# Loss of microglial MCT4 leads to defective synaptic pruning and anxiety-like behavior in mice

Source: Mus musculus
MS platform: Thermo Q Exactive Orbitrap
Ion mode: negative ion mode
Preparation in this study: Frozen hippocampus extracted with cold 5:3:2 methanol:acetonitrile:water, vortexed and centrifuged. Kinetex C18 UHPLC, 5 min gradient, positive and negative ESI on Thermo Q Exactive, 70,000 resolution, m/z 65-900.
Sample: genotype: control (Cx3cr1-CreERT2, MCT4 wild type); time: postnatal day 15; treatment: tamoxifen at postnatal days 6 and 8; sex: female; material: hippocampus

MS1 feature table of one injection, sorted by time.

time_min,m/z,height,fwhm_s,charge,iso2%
0.04,302.963,2.7e3,3,-,-
0.05,76.010,3.0e3,5,-,-
0.06,104.017,3.4e3,8,-,-
0.07,307.907,3.6e3,9,-,-
0.07,151.039,2.4e3,3,-,-
0.09,105.029,2.5e3,3,-,-
0.10,247.886,2.4e3,4,-,-
0.10,162.099,2.0e3,4,-,-
0.12,299.098,3.7e3,16,-,-
0.12,274.883,3.5e3,5,-,-
0.12,85.998,3.2e3,7,-,-
0.12,235.100,2.8e3,8,-,-
0.12,204.903,2.5e3,4,-,-
0.13,125.071,2.6e3,4,-,-
0.13,142.978,2.3e3,3,-,-
0.13,116.931,5.9e3,25,-,-
0.13,159.014,3.2e3,5,-,-
0.13,178.932,2.9e3,3,-,-
0.15,95.979,7.0e4,4,-,-
0.15,238.912,4.0e3,20,-,-
0.15,134.959,3.0e3,5,-,-
0.15,173.117,2.8e3,5,-,-
0.16,167.019,3.5e3,14,-,-
0.16,158.949,3.5e3,4,-,-
0.16,100.932,3.3e3,10,-,-
0.16,293.891,3.0e3,7,-,-
0.16,153.054,2.7e3,7,-,-
0.16,83.049,2.6e3,6,-,-
0.16,102.063,2.6e3,6,-,-
0.18,102.955,3.4e3,21,-,-
0.18,256.958,3.0e3,4,-,-
0.18,289.945,2.6e3,3,-,-
0.18,325.912,2.3e3,7,-,-
0.19,140.985,1.0e5,20,-,-
0.19,92.024,7.4e4,30,-,-
0.19,95.979,7.2e4,11,-,-
0.19,115.002,4.0e3,7,-,-
0.19,199.133,3.5e3,26,-,-
0.19,102.054,3.0e3,6,-,-
0.19,123.038,2.7e3,9,-,-
0.19,194.914,3.1e3,5,-,-
0.19,218.963,3.0e3,18,-,-
0.20,129.017,2.5e3,3,-,-
0.20,224.952,2.5e3,4,-,-
0.20,208.949,2.3e3,5,-,-
0.21,128.070,3.9e3,22,-,-
0.21,162.102,3.7e3,13,-,-
0.21,171.923,3.2e3,7,-,-
0.21,200.985,3.1e3,7,-,-
0.21,241.217,2.8e3,14,-,-
0.21,157.068,2.7e3,7,-,-
0.21,222.961,2.5e3,5,-,-
0.21,76.011,2.4e3,4,-,-
0.22,200.910,3.4e3,12,-,-
0.22,171.005,2.7e3,11,-,-
0.22,341.108,2.4e3,4,-,-
0.22,125.071,2.4e3,5,-,-
0.22,167.056,2.4e3,6,-,-
0.23,159.101,3.3e3,18,-,-
0.23,100.990,2.5e3,2,-,-
0.23,247.886,2.4e3,4,-,-
0.24,149.060,4.6e3,28,-,-
0.24,149.034,2.8e3,9,-,-
0.24,139.014,2.7e3,9,-,-
0.24,123.044,2.6e3,9,-,-
0.25,177.982,2.9e3,8,-,-
0.25,119.961,2.7e3,4,-,-
0.25,118.950,2.4e3,5,-,-
0.25,142.974,5.0e3,21,-,-
0.25,142.981,4.6e3,20,-,-
0.25,244.907,3.7e3,8,-,-
0.25,184.072,3.3e3,15,-,-
0.25,167.070,3.0e3,8,-,-
0.26,137.023,3.6e3,20,-,-
0.26,212.937,3.6e3,25,-,-
0.26,102.932,2.8e3,7,-,-
0.26,264.893,2.2e3,4,-,-
0.27,108.044,3.6e3,20,-,-
0.27,164.956,3.2e3,4,-,-
0.27,204.903,3.2e3,7,-,-
0.27,92.973,3.0e3,18,-,-
0.27,96.044,2.7e3,4,-,-
0.27,192.077,2.5e3,4,-,-
0.28,157.050,3.0e3,5,-,-
0.28,143.020,2.9e3,16,-,-
0.28,147.066,2.4e3,4,-,-
0.29,116.923,7.4e3,16,-,-
0.29,311.013,4.1e3,18,-,-
0.29,145.061,3.7e3,4,-,-
0.29,154.910,3.6e3,20,-,-
0.29,116.971,2.8e3,2,-,-
0.29,303.961,2.8e3,4,-,-
0.30,144.110,4.2e3,27,-,-
0.30,172.141,3.8e3,16,-,-
0.30,169.122,3.3e3,17,-,-
0.30,194.988,3.1e3,9,-,-
0.31,130.058,3.4e3,17,-,-
0.31,134.895,3.2e3,12,-,-
0.31,177.040,2.6e3,3,-,-
0.31,232.869,2.6e3,6,-,-
